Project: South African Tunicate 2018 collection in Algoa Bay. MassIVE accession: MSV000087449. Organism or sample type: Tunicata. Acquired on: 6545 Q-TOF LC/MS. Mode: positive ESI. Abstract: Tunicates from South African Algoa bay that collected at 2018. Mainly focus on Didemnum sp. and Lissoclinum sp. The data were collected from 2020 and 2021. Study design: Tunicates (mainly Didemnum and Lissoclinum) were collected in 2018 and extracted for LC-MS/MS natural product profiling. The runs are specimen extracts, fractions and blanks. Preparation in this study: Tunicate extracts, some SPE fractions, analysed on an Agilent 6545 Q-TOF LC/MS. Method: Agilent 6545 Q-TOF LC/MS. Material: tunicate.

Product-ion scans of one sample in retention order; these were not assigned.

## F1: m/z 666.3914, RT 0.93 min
strong (over 40%): [89.0463, 103.0388, 182.0795]
medium (10 to 40%): [90.9760, 124.9310, 137.0576, 162.0488, 167.0286, 221.0892, 359.2325, 468.0148, 517.3882, 570.3098, 617.9693, 621.2371]
weak (up to 10%): [107.0866, 148.0082]

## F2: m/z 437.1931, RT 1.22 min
strong (over 40%): [142.9388, 146.1012, 151.1452, 184.0739, 437.1921]
medium (10 to 40%): [119.0850, 121.0996, 123.1192, 168.0626, 233.1272, 241.1853, 259.2242]
weak (up to 10%): [142.9742]

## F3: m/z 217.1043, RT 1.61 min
strong (over 40%): [67.0535, 69.0687, 87.9572, 193.1153]
medium (10 to 40%): [77.0414, 98.9167]

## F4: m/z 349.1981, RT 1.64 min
strong (over 40%): [349.1982]
medium (10 to 40%): [60.0575, 145.0970]
weak (up to 10%): [123.1161, 124.0735, 147.1137, 208.1704, 215.0119, 228.9736, 233.1276, 239.1062, 257.1917, 260.8321, 272.1534, 290.1270, 295.1682, 317.1690, 334.1263]

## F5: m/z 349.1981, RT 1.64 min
strong (over 40%): [100.9555, 105.0682, 114.0539, 148.0725, 158.0575, 159.1175, 174.0974, 193.0984]
medium (10 to 40%): [107.0866, 128.9827, 133.0997, 133.8691, 188.8792, 202.1624, 243.8269, 271.8558]
weak (up to 10%): [257.1351]

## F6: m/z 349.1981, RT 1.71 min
strong (over 40%): [349.1935]
medium (10 to 40%): [89.0589, 171.1175, 174.0995, 214.9163, 333.1984]
weak (up to 10%): [85.0317, 167.1035, 168.0931, 178.1085, 213.1271, 244.7883, 247.0903, 250.1924, 259.1655, 263.8548, 302.8438, 313.1785]

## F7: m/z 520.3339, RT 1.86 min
strong (over 40%): [89.0597, 133.0855, 184.0755]
medium (10 to 40%): [124.9968, 201.1110, 221.1363, 229.0804, 265.2576, 359.0912, 401.7231, 431.1688, 441.9554, 463.2446, 463.7920, 481.2373, 503.1866, 504.3104, 505.2399]

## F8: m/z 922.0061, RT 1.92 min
strong (over 40%): [677.9796, 789.9806, 922.0105]
medium (10 to 40%): [175.9871, 229.9208, 341.9324, 678.9760, 790.9875]
weak (up to 10%): [259.9311, 321.9319, 340.9360, 523.9928, 561.1674, 565.9618, 657.9739, 658.9669, 675.8081, 770.0163]

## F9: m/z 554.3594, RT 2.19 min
strong (over 40%): [104.1062, 554.3603]
medium (10 to 40%): [184.0728]
weak (up to 10%): [81.0698, 86.0952, 105.1095, 115.9587, 240.9231, 365.1598, 473.1899, 474.1993, 496.1759, 536.3433]

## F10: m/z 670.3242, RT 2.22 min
strong (over 40%): [104.1069, 534.3513]
medium (10 to 40%): [200.9773, 475.2730, 535.3538]
weak (up to 10%): [86.0986, 226.0822, 265.1656, 490.0695, 518.3287, 527.3231, 561.7083, 584.0291, 588.9202, 644.3760, 653.2617, 655.1458, 655.9852]

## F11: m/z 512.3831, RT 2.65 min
strong (over 40%): [409.3283]
medium (10 to 40%): [57.0708, 59.0733, 104.1073, 109.0998, 133.0848, 184.0733, 410.3270, 453.3142, 455.2486, 457.2688, 475.1180]
weak (up to 10%): [86.0968, 105.1080, 410.2484, 456.2574, 466.2643]

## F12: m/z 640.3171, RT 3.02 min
strong (over 40%): [504.3428]
medium (10 to 40%): [104.1065, 445.2690, 505.3457, 506.3481]
weak (up to 10%): [446.2758, 561.2511]

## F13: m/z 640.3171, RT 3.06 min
strong (over 40%): [504.3428, 505.3445]
medium (10 to 40%): [104.1065, 445.2690, 506.3498]
weak (up to 10%): [117.0921, 446.2673, 561.2505, 624.2846]

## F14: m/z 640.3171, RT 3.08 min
strong (over 40%): [504.3424]
medium (10 to 40%): [104.1062, 445.2702, 505.3441]
weak (up to 10%): [86.0946, 105.1102, 507.3501, 561.2492]

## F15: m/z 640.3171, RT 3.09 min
strong (over 40%): [504.3419, 505.3455]
medium (10 to 40%): [104.1066, 445.2675]
weak (up to 10%): [86.0959, 105.1086, 221.1382, 446.2710, 506.3464]

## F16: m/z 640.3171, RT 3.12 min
strong (over 40%): [504.3423]
medium (10 to 40%): [104.1062, 445.2679, 505.3441]
weak (up to 10%): [86.0961, 87.0985, 105.1102, 268.1701, 446.2694, 506.3484, 572.3167]

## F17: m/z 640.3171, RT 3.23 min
strong (over 40%): [504.3432]
medium (10 to 40%): [104.1062, 445.2678, 505.3454]
weak (up to 10%): [86.0951, 251.1634, 446.2749, 447.2723, 481.7811, 483.3029, 505.1817, 506.3512, 563.2547]

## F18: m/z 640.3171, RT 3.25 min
strong (over 40%): [504.3421, 505.3451]
medium (10 to 40%): [104.1063, 445.2671]
weak (up to 10%): [133.0840, 160.1628, 195.1233, 446.2702, 449.1490, 506.3571, 556.7262, 561.2552, 603.0135]

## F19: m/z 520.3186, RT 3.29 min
strong (over 40%): [104.1065, 184.0730]
medium (10 to 40%): [105.1109, 133.0845, 178.1149, 462.2445, 504.3394, 520.3157]
weak (up to 10%): [86.0948, 89.0615, 134.0882, 177.1097, 209.1110, 279.2083, 443.1784, 461.2373, 463.2420, 503.3022]

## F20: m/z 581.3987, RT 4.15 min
strong (over 40%): [55.0543, 71.0845, 81.0686, 87.0390, 95.0851, 104.1055, 131.0845, 135.1154, 147.0798, 157.0998, 166.0955, 187.1497, 197.1302, 219.1158, 232.1240, 235.1501, 246.1398, 249.1641]

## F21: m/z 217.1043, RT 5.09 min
strong (over 40%): [56.0504, 217.1025]
medium (10 to 40%): [82.0663, 100.9171, 144.9088, 175.0947, 179.0575]
weak (up to 10%): [127.9138]

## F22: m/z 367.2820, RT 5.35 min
strong (over 40%): [367.2799]
weak (up to 10%): [71.0871, 83.0891, 89.0620, 119.0850, 133.0852, 175.0950, 189.1227, 227.1441, 244.1472, 269.1871, 272.0749, 293.1412, 299.9630, 309.2354, 349.1412]

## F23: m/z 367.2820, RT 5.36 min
strong (over 40%): [57.0687, 111.0903, 133.0999, 177.1244, 183.0754, 185.0409, 218.9948]
medium (10 to 40%): [60.0816, 105.0680, 115.0545]
weak (up to 10%): [168.0312]

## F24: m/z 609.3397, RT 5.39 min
strong (over 40%): [609.3386]
weak (up to 10%): [89.0606, 102.0523, 104.1044, 142.0998, 143.0328, 184.0724, 255.2241, 282.2790, 326.3062, 371.1772, 461.0903]

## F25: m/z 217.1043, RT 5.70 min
strong (over 40%): [55.0177, 104.9113, 140.8963, 144.0775, 176.0939]
medium (10 to 40%): [121.0925, 122.0843, 130.0397, 135.0655]

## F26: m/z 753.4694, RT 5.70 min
strong (over 40%): [753.4703]
medium (10 to 40%): [109.0991, 184.0729, 199.1458, 210.1172, 225.1276, 637.3807, 638.3994, 701.4338]
weak (up to 10%): [89.0592, 131.0827, 197.1311, 211.1078, 259.1464, 291.1940, 483.2927, 619.1577, 653.4659]

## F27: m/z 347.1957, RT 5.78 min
strong (over 40%): [347.1957]
weak (up to 10%): [71.0838, 73.0641, 131.0830, 145.0992, 151.0769, 179.1447, 187.1115, 219.0987, 243.1459, 284.0621, 285.1828, 289.9959, 291.1233, 303.1917, 313.0917, 321.2112, 332.2922]

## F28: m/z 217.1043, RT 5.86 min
strong (over 40%): [73.0298, 109.0777, 128.0615, 149.0936, 160.0923, 189.0328, 200.0996]
medium (10 to 40%): [62.9906, 135.0835, 162.0711]
weak (up to 10%): [73.0702, 172.8609]

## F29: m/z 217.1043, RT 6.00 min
strong (over 40%): [68.9838, 91.0545, 121.0752, 161.0585, 177.1195, 200.1140]
medium (10 to 40%): [69.0422, 77.0382]

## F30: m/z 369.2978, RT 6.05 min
strong (over 40%): [59.0496, 73.0463, 120.0815, 156.0938, 208.0343]
medium (10 to 40%): [71.0865, 74.0980, 97.0636, 152.0608, 185.0378, 217.0106]
weak (up to 10%): [118.0594, 187.1088]

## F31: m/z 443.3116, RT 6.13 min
strong (over 40%): [443.3124]
medium (10 to 40%): [89.0585]
weak (up to 10%): [103.0371, 177.1092, 195.1240, 221.1364, 358.1448, 360.1599, 364.1902, 365.1439, 369.7997, 376.8693, 425.7715, 429.2419]

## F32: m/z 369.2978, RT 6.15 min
strong (over 40%): [57.0707, 128.0608, 153.0631, 186.0387, 205.0131]
medium (10 to 40%): [51.9391, 73.0483, 81.0681, 184.0324, 185.0399, 207.0630, 208.1163]
weak (up to 10%): [117.0576]

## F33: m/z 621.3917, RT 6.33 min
strong (over 40%): [621.3917]
weak (up to 10%): [87.0442, 90.0623, 133.0841, 172.9880, 175.0990, 177.0873, 177.1077, 218.1245, 358.9751, 466.2827, 467.2927, 468.2984, 469.2428, 482.4221, 516.3134, 529.3309, 530.3370]

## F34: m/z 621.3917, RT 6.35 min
strong (over 40%): [621.3927]
weak (up to 10%): [71.0843, 133.0839, 135.0762, 177.0886, 177.1101, 191.0924, 218.1274, 248.1603, 362.2150, 375.2283, 465.2228, 467.2922, 468.2931, 487.1895, 529.3279, 604.2847, 617.5446]

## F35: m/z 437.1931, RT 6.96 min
strong (over 40%): [437.1938]
medium (10 to 40%): [356.1038]
weak (up to 10%): [60.0546, 150.1337, 184.0721, 278.0545, 312.2190, 314.2011, 333.1295, 335.3957, 355.7447, 422.4012]

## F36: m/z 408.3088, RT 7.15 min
strong (over 40%): [81.0183, 250.1775]
medium (10 to 40%): [94.0267, 108.0417, 122.0568, 150.0871, 164.1042, 178.1206, 192.1358, 206.1505, 221.1719, 248.1606, 266.1726]
weak (up to 10%): [57.0695, 61.0271, 94.0108, 137.0805, 251.1809]

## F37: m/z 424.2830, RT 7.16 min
strong (over 40%): [79.0538, 109.1022, 149.1306, 175.0958, 258.1353, 262.2507, 295.2278, 348.1470, 369.2281, 373.2272]
medium (10 to 40%): [70.0734, 74.0609, 85.1035, 147.0458, 212.0443, 251.1875, 375.2198, 424.2814]

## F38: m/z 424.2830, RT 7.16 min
strong (over 40%): [81.0707, 90.0625, 325.1195]
medium (10 to 40%): [56.0478, 57.0690, 98.9745, 156.0934, 216.1715, 264.0742]
weak (up to 10%): [156.1148, 382.1899]

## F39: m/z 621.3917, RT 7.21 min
strong (over 40%): [621.3922]
weak (up to 10%): [85.0269, 87.0473, 109.0264, 147.0665, 173.0729, 177.1105, 185.0744, 209.1379, 235.1194, 298.3090, 336.3191, 408.2867, 467.9872, 525.2925, 556.2046, 562.9110, 563.3677]

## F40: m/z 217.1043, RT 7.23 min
strong (over 40%): [108.0675, 129.0878, 132.0757, 177.1010, 200.1172, 217.1080]
medium (10 to 40%): [137.1051, 162.0927, 163.0923, 174.0789, 202.1371, 204.1479]
weak (up to 10%): [191.1304]

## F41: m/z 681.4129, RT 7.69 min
strong (over 40%): [681.4124]
weak (up to 10%): [57.0713, 74.0675, 94.0368, 115.0732, 174.1131, 184.0768, 209.1338, 272.1944, 286.2385, 337.1700, 355.2375, 483.2781, 590.3547, 603.3782, 605.2687, 615.0345, 645.4253]

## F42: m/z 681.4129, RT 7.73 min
strong (over 40%): [681.4108]
weak (up to 10%): [184.0728, 221.0841, 298.3102, 312.2246, 325.1721, 417.2377, 455.3382, 528.3141, 576.3318, 603.3708, 604.3859, 605.2682, 621.3898, 622.3980, 665.4060, 665.5004, 679.1134]

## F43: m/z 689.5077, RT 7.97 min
strong (over 40%): [184.0730, 403.2922, 689.5077]
medium (10 to 40%): [57.0319, 67.0530, 89.0578, 136.0342, 326.2765, 389.2748]
weak (up to 10%): [55.0552, 60.0791, 127.0751, 148.0031, 298.2147, 311.2513, 385.1584, 395.1109, 404.2950]

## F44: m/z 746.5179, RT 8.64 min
strong (over 40%): [746.5171]
medium (10 to 40%): [184.0724]
weak (up to 10%): [97.0634, 107.8555, 127.0725, 184.0070, 185.0767, 186.0759, 220.1790, 334.2686, 359.2593, 368.1914, 371.2614, 392.2933, 417.3893, 689.4756, 690.4430, 711.2856]

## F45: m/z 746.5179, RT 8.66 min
strong (over 40%): [746.5173]
medium (10 to 40%): [184.0728]
weak (up to 10%): [79.0525, 109.1027, 112.0115, 139.0740, 162.9570, 168.0778, 185.0756, 247.7628, 265.1645, 359.2576, 388.1857, 392.2906, 679.4565, 688.5069, 691.4554, 732.5263]

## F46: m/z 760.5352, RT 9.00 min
strong (over 40%): [760.5340]
medium (10 to 40%): [184.0729]
weak (up to 10%): [100.1129, 104.1048, 168.0769, 185.0764, 316.2345, 469.2731, 580.4521, 611.4442, 704.4628, 705.4826, 717.4769, 743.5070]

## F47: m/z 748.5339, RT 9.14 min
strong (over 40%): [748.5353]
weak (up to 10%): [168.0804, 184.0760, 208.1324, 349.2703, 357.7722, 359.2574, 392.2906, 483.2646, 690.4271]

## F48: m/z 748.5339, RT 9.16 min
strong (over 40%): [748.5346]
weak (up to 10%): [184.0712, 359.2618]

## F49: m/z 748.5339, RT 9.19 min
strong (over 40%): [748.5344]
weak (up to 10%): [184.0722, 359.2610]

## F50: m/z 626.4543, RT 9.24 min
strong (over 40%): [86.0586, 87.0426, 626.4533]
medium (10 to 40%): [73.0483, 89.0561, 120.0884, 147.1133, 149.1306, 151.1147, 258.1411, 282.2728, 308.2090, 312.2998, 377.2635, 423.2251, 446.2991, 569.3163]
weak (up to 10%): [218.1123]

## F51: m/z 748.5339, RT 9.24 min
strong (over 40%): [748.5316]
medium (10 to 40%): [168.0764, 184.0733, 359.2591, 392.2924]
weak (up to 10%): [109.1023, 185.0780, 320.2525, 360.2592, 372.2417, 403.3598, 568.1188, 609.5143, 611.5442, 681.8231, 689.5369, 701.0182, 728.4634]

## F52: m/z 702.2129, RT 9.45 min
strong (over 40%): [223.0637, 355.0693, 371.1019, 429.0891, 430.0894, 445.1182]
medium (10 to 40%): [73.0469, 184.0739, 281.0536, 297.0841, 341.0157, 356.0674, 372.1028, 373.0993, 431.0868, 446.1187, 447.1166]
weak (up to 10%): [357.0734]

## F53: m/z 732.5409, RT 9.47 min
strong (over 40%): [732.5385]
weak (up to 10%): [86.0962, 184.0742, 217.1895, 340.2900, 371.2816, 398.3908, 476.3078, 550.4669, 550.7850, 552.4571, 553.4779, 572.5077, 573.5057, 595.4579, 633.5254, 674.4567, 715.6474]

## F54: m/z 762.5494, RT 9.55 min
strong (over 40%): [762.5504]
weak (up to 10%): [128.0690, 184.0706, 334.2713]

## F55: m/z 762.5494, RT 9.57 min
strong (over 40%): [762.5486]
weak (up to 10%): [184.0719, 190.0894, 482.3763, 624.5002, 664.3798]

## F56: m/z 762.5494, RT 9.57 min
strong (over 40%): [762.5477]
medium (10 to 40%): [184.0724]
weak (up to 10%): [105.0700, 112.0467, 185.0765, 187.1482, 256.1164, 263.2325, 277.1825, 299.2306, 334.2704, 341.0135, 349.2826, 416.2906, 494.3035, 500.3919, 580.4713, 675.5381]

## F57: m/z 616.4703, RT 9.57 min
strong (over 40%): [616.4705]
weak (up to 10%): [89.0583, 136.0506, 404.2626, 512.1842]

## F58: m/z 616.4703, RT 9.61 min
strong (over 40%): [616.4692]
weak (up to 10%): [59.0483, 112.0846, 307.2411, 388.1365, 453.3596, 475.3424, 530.4614, 578.4261]

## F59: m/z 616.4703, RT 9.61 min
strong (over 40%): [93.0688, 107.0825, 133.0680, 172.1139, 176.0781, 177.1121, 211.1442, 231.0207, 298.2566, 376.2965, 383.1331, 462.4013, 504.4689]
medium (10 to 40%): [323.2686, 401.2260, 460.3888, 475.4095, 499.2125]

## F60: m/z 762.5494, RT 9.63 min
strong (over 40%): [762.5485]
weak (up to 10%): [101.1076, 146.9796, 334.2724, 422.8737, 593.3062]

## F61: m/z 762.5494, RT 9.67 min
strong (over 40%): [762.5492]
weak (up to 10%): [59.0475, 66.0068, 73.0466, 74.0948, 104.1052, 113.0198, 184.0707, 203.0504, 334.2701, 335.2741, 399.1696, 406.3105, 449.2506, 565.4721, 583.1102, 627.2194, 732.5187]

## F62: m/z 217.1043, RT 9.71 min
strong (over 40%): [77.0397, 83.0560, 109.0992, 119.0598, 157.1022]
medium (10 to 40%): [139.9934]

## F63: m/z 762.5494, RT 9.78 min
strong (over 40%): [762.5464]
weak (up to 10%): [93.0682, 101.0719, 184.0723, 203.1267, 447.3558, 472.8110, 480.2215, 546.3340, 591.4035, 704.5461, 705.4783, 731.5199, 732.5262]

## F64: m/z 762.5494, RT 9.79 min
strong (over 40%): [762.5482]
weak (up to 10%): [107.0873, 253.0803, 348.2834, 390.2681, 419.4211, 435.2601, 463.3128, 480.2933, 514.3962, 580.5199, 581.3992, 583.4907, 595.3727, 662.5222, 676.4847, 731.5167, 744.5244]

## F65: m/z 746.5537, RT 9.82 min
strong (over 40%): [746.5525]
weak (up to 10%): [184.0738, 558.3777, 661.5483, 691.4396, 713.4923, 744.9194]

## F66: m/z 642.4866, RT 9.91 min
strong (over 40%): [642.4833]
weak (up to 10%): [137.0950, 177.1113, 227.9545, 271.1687, 327.2802, 473.3979, 582.4702, 628.5587]

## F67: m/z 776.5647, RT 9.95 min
strong (over 40%): [348.2842, 776.5688]
medium (10 to 40%): [86.0207, 96.0174, 113.0190, 126.0265, 127.0327, 141.0501, 157.0458, 185.0414, 195.1147, 236.1491, 252.2661, 264.2668, 267.0061, 268.9987, 349.2939, 494.3075]

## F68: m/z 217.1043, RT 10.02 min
strong (over 40%): [81.0692]
medium (10 to 40%): [77.1097, 80.0513]
weak (up to 10%): [53.0438]

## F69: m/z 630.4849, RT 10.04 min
strong (over 40%): [71.0855, 293.1372, 630.4841]
medium (10 to 40%): [59.0620, 165.0106, 165.1254, 209.0979, 233.0898, 237.1079, 296.1500, 311.3060, 343.3310, 413.2794, 445.4403, 531.4663, 541.3074, 556.1219]
weak (up to 10%): [464.4428]

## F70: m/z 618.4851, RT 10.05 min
strong (over 40%): [67.0528, 100.1098, 121.0616, 161.1328, 254.1524, 450.4047]
medium (10 to 40%): [71.0488, 81.0671, 310.2572, 357.3483]
weak (up to 10%): [105.0680, 153.0940, 199.1296]

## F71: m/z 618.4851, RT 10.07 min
strong (over 40%): [618.4864]
medium (10 to 40%): [133.0867, 139.0581]
weak (up to 10%): [149.1320, 207.0988, 260.0696, 264.1913, 266.1267, 369.2556, 426.3326, 481.4078, 506.2557, 585.4852, 601.4932, 603.5320]

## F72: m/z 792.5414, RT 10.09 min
strong (over 40%): [60.0792, 70.0626, 184.0743]
medium (10 to 40%): [57.0713, 86.0968, 95.0869, 123.1182, 203.1063, 238.0972, 347.2143, 420.3395, 505.3257, 562.3921, 775.5958]
weak (up to 10%): [195.9866]

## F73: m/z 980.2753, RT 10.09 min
strong (over 40%): [355.0685, 429.0873, 503.1037, 504.1072, 505.1005]
medium (10 to 40%): [147.0631, 281.0509, 341.0186, 430.0851, 431.0872, 776.5616, 777.5624, 934.5128, 935.5229, 980.2735]
weak (up to 10%): [356.0706, 369.1201, 506.1080]

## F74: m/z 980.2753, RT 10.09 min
strong (over 40%): [207.0332, 221.0843, 281.0499, 295.1030, 341.0172, 355.0687, 429.0872]
medium (10 to 40%): [73.0459, 147.0647, 149.0601, 222.0915, 282.0485, 342.0199, 356.0705, 400.9902, 415.0330, 431.0855, 505.0997]
